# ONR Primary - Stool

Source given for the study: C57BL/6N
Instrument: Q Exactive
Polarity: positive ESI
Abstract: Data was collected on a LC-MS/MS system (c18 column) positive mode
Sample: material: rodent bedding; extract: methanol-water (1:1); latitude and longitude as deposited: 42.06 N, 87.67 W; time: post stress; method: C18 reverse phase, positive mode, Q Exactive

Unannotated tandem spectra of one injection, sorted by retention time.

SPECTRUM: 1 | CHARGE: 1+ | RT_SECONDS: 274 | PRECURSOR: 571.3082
mass         rel_int
-------------------------
140.0679     0.05
147.0439     0.74
148.0478     0.05
177.0545     0.15
179.0948     0.04
266.1330     0.04
323.0934     0.06
335.0927     0.05
403.8275     0.04
571.3085     1.00

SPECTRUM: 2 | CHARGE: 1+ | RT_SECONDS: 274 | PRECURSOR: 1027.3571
mass         rel_int
-------------------------
105.0468     0.04
147.0436     0.18
149.0593     0.04
175.0366     0.23
177.0548     0.16
205.0466     1.00
218.0558     0.06
232.0707     0.22
245.0796     0.08
429.1531     0.16

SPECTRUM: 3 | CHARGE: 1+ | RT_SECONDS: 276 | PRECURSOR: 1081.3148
mass         rel_int
-------------------------
145.0283     0.38
147.0439     0.15
149.0212     0.06
169.0487     0.05
177.0546     1.00
199.0360     0.22
252.8699     0.05
343.0793     0.33
539.1497     0.09
753.8700     0.05

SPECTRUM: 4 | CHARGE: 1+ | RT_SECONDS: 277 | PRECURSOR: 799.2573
mass         rel_int
-------------------------
147.0439     0.10
167.0705     0.18
175.0366     0.06
177.0545     0.10
204.0391     0.09
205.0472     1.00
232.0702     0.10
635.2116     0.07

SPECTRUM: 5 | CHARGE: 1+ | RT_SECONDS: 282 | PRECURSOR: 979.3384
mass         rel_int
-------------------------
147.0441     0.14
175.0363     0.16
177.0544     0.16
205.0470     1.00
232.0706     0.05
409.9304     0.04

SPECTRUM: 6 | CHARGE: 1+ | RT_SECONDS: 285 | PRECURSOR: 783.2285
mass         rel_int
-------------------------
147.0443     0.29
177.0552     0.13
205.0473     1.00
221.0818     0.11
243.0631     0.05
341.1025     0.05
413.1210     0.17
437.1230     0.15

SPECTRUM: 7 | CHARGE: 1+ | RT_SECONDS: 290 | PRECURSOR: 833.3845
mass         rel_int
-------------------------
145.0284     0.20
177.0547     1.00
213.1274     0.58
248.1272     0.05
265.1546     0.40
291.1325     0.06
357.1700     0.06
441.2019     0.20

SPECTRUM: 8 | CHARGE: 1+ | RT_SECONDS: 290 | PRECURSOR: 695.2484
mass         rel_int
-------------------------
119.0492     0.14
133.0281     0.07
147.0441     1.00
259.0853     0.09
319.0970     0.21
321.1127     0.09
349.1696     0.17
351.1228     0.10
367.1808     0.29
385.1920     0.12

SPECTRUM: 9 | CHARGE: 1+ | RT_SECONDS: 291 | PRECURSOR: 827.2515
mass         rel_int
-------------------------
147.0441     0.35
148.0475     0.05
177.0549     0.09
204.0396     0.04
205.0472     1.00
221.0807     0.14

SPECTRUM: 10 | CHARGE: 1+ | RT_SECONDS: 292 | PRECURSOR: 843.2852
mass         rel_int
-------------------------
147.0440     0.46
175.0365     0.18
177.0552     0.07
204.0386     0.05
205.0472     1.00
221.0802     0.18
232.0705     0.33
242.8419     0.04
395.1087     0.06
471.1631     0.18

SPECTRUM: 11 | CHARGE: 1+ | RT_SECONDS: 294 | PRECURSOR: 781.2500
mass         rel_int
-------------------------
66.0292      0.05
82.0192      0.05
145.0282     0.12
147.0438     1.00
148.0474     0.06
167.1277     0.06
177.0549     0.55
251.0891     0.07
393.0939     0.11
751.8151     0.07

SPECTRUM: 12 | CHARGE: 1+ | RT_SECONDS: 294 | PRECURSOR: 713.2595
mass         rel_int
-------------------------
147.0439     0.89
167.0701     0.63
177.0548     0.24
191.0699     0.18
199.0755     0.22
289.0847     0.19
290.0927     0.22
319.0965     0.63
321.1122     0.33
351.1224     1.00

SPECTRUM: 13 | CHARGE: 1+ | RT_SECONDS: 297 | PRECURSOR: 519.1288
mass         rel_int
-------------------------
86.0965      0.07
119.0491     0.10
147.0439     1.00
148.0473     0.06
184.0732     0.80

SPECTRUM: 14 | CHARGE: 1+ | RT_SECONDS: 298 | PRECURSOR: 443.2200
mass         rel_int
-------------------------
145.0282     0.18
147.0436     0.11
177.0542     0.51
178.0580     0.35
266.1558     0.11
321.1671     0.08
346.2411     0.06
390.2643     0.07
407.2402     1.00
443.2155     0.26

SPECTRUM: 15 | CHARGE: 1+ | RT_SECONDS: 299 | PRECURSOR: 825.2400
mass         rel_int
-------------------------
145.0282     0.04
147.0440     1.00
177.0547     0.26
221.0808     0.69
335.0904     0.04
349.0704     0.87
350.0731     0.10
367.1176     0.14

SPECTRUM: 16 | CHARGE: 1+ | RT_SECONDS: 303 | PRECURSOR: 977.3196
mass         rel_int
-------------------------
147.0441     0.21
177.0541     0.11
204.0399     0.05
205.0472     1.00
231.0630     0.05
232.0704     0.32
395.1075     0.05

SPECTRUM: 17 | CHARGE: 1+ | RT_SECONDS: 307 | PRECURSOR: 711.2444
mass         rel_int
-------------------------
119.0490     0.12
133.0280     0.11
147.0439     1.00
148.0472     0.05
245.0808     0.18

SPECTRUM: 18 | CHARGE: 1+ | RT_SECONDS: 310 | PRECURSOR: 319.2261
mass         rel_int
-------------------------
81.0698      0.09
95.0854      0.26
107.0856     0.10
109.1013     0.10
121.1008     0.10
123.1167     0.09
133.1010     0.11
135.1172     0.19
301.2159     0.11
319.2245     1.00

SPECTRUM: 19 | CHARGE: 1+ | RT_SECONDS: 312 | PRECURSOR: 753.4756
mass         rel_int
-------------------------
81.0701      0.07
147.0438     1.00
167.0693     0.07
177.0547     0.34
328.9240     0.07
367.2106     0.75
404.3323     0.08
423.2355     0.09
646.0696     0.07
753.4778     0.08

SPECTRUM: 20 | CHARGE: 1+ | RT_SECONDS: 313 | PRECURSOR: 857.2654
mass         rel_int
-------------------------
119.0491     0.11
145.0284     0.29
147.0438     1.00
177.0545     0.91
221.0813     0.28
251.0902     0.14
308.0681     0.13
351.0864     0.17

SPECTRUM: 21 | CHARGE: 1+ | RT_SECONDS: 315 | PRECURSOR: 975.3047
mass         rel_int
-------------------------
147.0440     0.19
204.0396     0.07
205.0468     1.00
213.1272     0.22
215.1433     0.26
216.1472     0.05
231.0624     0.04
232.0705     0.17
958.6512     0.05

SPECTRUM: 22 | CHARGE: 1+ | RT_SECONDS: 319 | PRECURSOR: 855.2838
mass         rel_int
-------------------------
103.0540     0.14
131.0491     1.00
133.0643     0.04
147.0440     0.49
161.0596     0.09
163.0750     0.16
175.0367     0.10
189.0528     0.07
207.0651     0.27

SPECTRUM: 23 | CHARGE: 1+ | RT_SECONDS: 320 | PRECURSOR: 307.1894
mass         rel_int
-------------------------
57.0340      0.12
83.0492      0.80
107.0492     0.12
107.0857     0.12
111.0440     1.00
147.0438     0.57
147.0802     0.15
261.1859     0.13
289.1798     0.35
307.1882     0.62

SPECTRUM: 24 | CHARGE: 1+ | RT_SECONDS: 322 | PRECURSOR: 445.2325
mass         rel_int
-------------------------
147.0438     0.05
283.1513     0.18
295.1516     0.15
391.2458     0.04
409.2558     1.00
410.2577     0.10
445.2321     0.38

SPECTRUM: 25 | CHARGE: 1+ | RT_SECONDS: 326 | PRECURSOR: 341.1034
mass         rel_int
-------------------------
131.0492     0.18
147.0439     0.99
223.0755     0.42
255.1013     0.47
257.0821     0.20
283.0956     0.54
300.0982     1.00
315.1217     0.59
325.1088     0.22
328.0941     0.21

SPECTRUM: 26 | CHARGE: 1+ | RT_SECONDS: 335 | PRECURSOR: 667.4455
mass         rel_int
-------------------------
147.0438     0.06
241.1109     0.44
259.1224     0.21
353.1998     1.00
354.2035     0.15
371.2103     0.64
372.2143     0.13

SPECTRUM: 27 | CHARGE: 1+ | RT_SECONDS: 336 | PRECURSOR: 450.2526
mass         rel_int
-------------------------
84.9597      0.14
391.2158     0.06
409.2260     0.42
410.2297     0.06
427.2362     1.00
428.2401     0.10
445.2472     0.10
450.2524     0.05

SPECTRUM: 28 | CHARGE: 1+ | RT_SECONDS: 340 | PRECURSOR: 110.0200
mass         rel_int
-------------------------
67.0545      0.12
77.9988      0.10
81.0700      0.04
87.0041      1.00
88.0042      0.04
96.0093      0.11

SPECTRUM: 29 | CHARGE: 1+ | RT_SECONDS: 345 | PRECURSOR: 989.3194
mass         rel_int
-------------------------
105.0698     0.26
133.0648     0.34
147.0441     0.25
161.0596     1.00
175.0365     0.13
189.0521     0.06
191.0702     0.10
193.0855     0.21
205.0469     0.14
207.0648     0.18

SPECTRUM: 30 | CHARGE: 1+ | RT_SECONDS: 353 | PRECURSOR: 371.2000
mass         rel_int
-------------------------
119.0491     0.04
147.0439     0.35
181.0493     0.09
317.2084     0.05
335.2189     1.00
336.2219     0.12
371.1957     0.77

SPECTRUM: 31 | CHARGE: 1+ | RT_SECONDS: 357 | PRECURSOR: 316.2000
mass         rel_int
-------------------------
60.0449      0.07
72.0446      0.13
79.0541      0.06
81.0700      0.07
165.1270     0.06
316.1963     1.00

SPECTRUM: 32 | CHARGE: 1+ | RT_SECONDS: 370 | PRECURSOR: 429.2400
mass         rel_int
-------------------------
393.2610     1.00
394.2647     0.11
429.2367     0.14

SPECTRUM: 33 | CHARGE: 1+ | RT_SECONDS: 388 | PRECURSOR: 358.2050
mass         rel_int
-------------------------
125.0233     0.06
317.1772     0.36
335.1887     1.00
353.1989     0.18

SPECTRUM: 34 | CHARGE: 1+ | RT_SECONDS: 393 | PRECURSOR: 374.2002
mass         rel_int
-------------------------
333.1731     0.30
351.1843     1.00
352.1881     0.07
369.1953     0.22

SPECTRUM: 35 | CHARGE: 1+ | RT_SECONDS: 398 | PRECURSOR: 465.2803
mass         rel_int
-------------------------
157.8322     0.11
168.1814     0.12
185.0419     1.00
240.0761     0.14
303.2282     0.14
316.8575     0.14
320.2014     0.13

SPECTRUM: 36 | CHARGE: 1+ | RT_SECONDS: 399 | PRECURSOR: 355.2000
mass         rel_int
-------------------------
319.2241     1.00
320.2273     0.10
355.2013     0.13

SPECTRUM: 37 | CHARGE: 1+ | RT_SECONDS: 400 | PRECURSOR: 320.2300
mass         rel_int
-------------------------
85.8944      0.09
255.1269     1.00
273.1368     0.23
274.1419     0.12
320.2253     0.56

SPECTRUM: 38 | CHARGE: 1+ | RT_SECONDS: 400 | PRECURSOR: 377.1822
mass         rel_int
-------------------------
80.9480      0.35
317.1782     0.10
319.1925     0.11
335.1923     0.71
336.1924     0.29
337.2028     0.26
341.2067     0.90
342.2094     0.09
353.2006     1.00
354.2054     0.48

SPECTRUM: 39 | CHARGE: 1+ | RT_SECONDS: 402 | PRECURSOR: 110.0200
mass         rel_int
-------------------------
67.0546      0.10
77.9989      0.12
87.0041      1.00
88.0042      0.05
96.0093      0.12

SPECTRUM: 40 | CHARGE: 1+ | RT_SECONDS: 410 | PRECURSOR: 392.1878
mass         rel_int
-------------------------
123.0438     0.05
167.0338     0.20
237.0569     0.04
255.0668     0.07
321.1494     0.11
349.1458     0.07
351.1617     1.00
352.1653     0.10
369.1712     0.11

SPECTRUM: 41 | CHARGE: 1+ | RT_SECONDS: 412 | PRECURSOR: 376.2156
mass         rel_int
-------------------------
213.0791     0.13
229.0748     0.06
231.0901     0.06
253.1100     0.10
269.1064     0.07
335.1888     0.93
336.1929     0.11
353.1997     1.00
354.2040     0.10
376.2157     0.05

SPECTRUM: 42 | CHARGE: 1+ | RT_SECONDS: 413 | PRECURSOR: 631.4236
mass         rel_int
-------------------------
213.0795     0.22
229.0733     0.07
231.0905     0.15
317.1779     0.07
335.1887     1.00
336.1917     0.08
353.1998     0.76
354.2027     0.06
376.2157     0.05

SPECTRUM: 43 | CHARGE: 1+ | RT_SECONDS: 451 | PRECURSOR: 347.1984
mass         rel_int
-------------------------
57.0699      0.51
74.9072      0.75
89.0131      0.63
95.0853      0.95
107.8675     0.60
135.0794     0.67
137.0600     1.00
151.0757     0.62
283.8004     0.73
305.2459     0.93

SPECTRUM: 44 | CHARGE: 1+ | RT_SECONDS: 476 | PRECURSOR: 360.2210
mass         rel_int
-------------------------
91.0540      0.04
319.1942     1.00
334.0924     0.04
337.2045     0.95
360.2219     0.05

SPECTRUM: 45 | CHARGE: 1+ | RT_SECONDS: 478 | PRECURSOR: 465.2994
mass         rel_int
-------------------------
112.0406     0.06
123.0682     0.06
358.2971     0.08
429.2766     0.11
447.2863     1.00
448.2914     0.15

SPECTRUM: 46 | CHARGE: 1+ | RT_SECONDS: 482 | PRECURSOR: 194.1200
mass         rel_int
-------------------------
58.0656      0.17
70.9420      0.04
71.9521      0.06
111.9682     0.16
112.9665     0.09
129.9786     0.08
130.9662     0.05
135.0440     0.63
148.9770     0.10
194.1173     1.00

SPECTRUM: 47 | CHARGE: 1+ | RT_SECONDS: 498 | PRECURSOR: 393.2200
mass         rel_int
-------------------------
69.0702      0.06
307.1339     0.05
309.1501     0.25
311.1665     0.12
327.1622     0.07
329.1773     1.00
347.1891     0.31

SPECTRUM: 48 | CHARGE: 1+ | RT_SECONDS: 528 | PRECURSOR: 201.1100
mass         rel_int
-------------------------
75.1000      0.61
105.0820     0.57
119.9555     0.68
160.0866     1.00

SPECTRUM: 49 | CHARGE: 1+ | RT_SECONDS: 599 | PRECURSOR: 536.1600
mass         rel_int
-------------------------
73.0469      0.11
91.0574      0.27
149.0448     0.13
167.0554     0.41
239.0948     0.09
281.0505     0.11
299.0611     1.00
300.0630     0.08
344.9753     0.14
359.0281     0.09

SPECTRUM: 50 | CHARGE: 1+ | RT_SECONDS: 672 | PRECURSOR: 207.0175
mass         rel_int
-------------------------
115.9640     1.00
133.9746     0.35
165.9909     0.07
184.0014     0.13

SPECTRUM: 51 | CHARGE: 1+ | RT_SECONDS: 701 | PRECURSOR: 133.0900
mass         rel_int
-------------------------
89.0020      0.36
89.0597      1.00
98.0071      0.25
117.9596     0.05

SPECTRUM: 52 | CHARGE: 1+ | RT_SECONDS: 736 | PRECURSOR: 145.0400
mass         rel_int
-------------------------
62.9294      0.09
84.9597      0.24
97.0075      0.10
99.0439      0.08
103.9554     0.04
121.9661     0.45
122.0191     1.00
